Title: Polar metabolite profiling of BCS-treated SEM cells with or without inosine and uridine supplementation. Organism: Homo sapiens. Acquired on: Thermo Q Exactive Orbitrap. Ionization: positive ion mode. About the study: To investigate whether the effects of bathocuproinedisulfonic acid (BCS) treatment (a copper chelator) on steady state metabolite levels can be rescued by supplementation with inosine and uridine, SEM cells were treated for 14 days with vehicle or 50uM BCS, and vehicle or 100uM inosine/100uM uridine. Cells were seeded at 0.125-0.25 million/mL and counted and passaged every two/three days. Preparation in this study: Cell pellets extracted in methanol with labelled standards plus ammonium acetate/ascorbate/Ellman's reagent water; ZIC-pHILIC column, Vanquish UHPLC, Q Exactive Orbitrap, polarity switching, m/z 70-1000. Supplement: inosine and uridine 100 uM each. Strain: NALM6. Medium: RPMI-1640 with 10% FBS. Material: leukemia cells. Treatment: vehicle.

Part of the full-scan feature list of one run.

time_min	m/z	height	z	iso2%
11.26	424.108	5.4e4	-	-
11.28	274.055	2.0e5	-	-
11.28	988.112	8.6e4	-	-
11.28	333.021	8.4e4	-	-
11.28	393.102	6.8e4	-	-
11.28	526.431	6.6e4	-	-
11.28	187.024	6.0e4	-	-
11.28	376.087	5.8e4	-	-
11.30	312.092	4.6e5	-	-
11.30	259.021	2.6e5	-	-
11.30	706.510	2.0e5	-	-
11.30	486.109	1.2e5	-	-
11.30	442.099	8.5e4	-	-
11.30	98.984	7.1e4	-	-
11.30	287.039	6.2e4	-	-
11.32	257.076	7.9e5	-	-
11.32	321.092	7.6e5	-	-
11.32	239.066	6.9e5	-	-
11.32	277.102	6.4e5	-	-
11.32	232.081	6.0e5	-	-
11.32	319.077	5.4e5	-	-
11.32	275.087	5.3e5	-	-
11.32	303.082	5.0e5	-	-
11.32	296.097	4.8e5	-	-
11.32	365.082	4.5e5	1	-
11.32	430.090	3.7e5	-	-
11.32	185.092	3.6e5	-	-
11.32	260.076	3.0e5	-	-
11.32	242.066	1.6e5	-	-
11.32	129.066	1.4e5	-	-
11.32	184.066	1.2e5	-	-
11.32	823.761	1.2e5	-	-
11.32	196.060	8.7e4	-	-
11.32	314.107	7.2e4	-	-
11.32	165.018	6.4e4	-	-
11.32	360.113	6.2e4	-	-
11.32	112.087	5.4e4	-	-
11.32	142.050	5.2e4	-	-
11.34	310.310	6.2e4	-	-
11.36	364.098	7.9e5	1	-
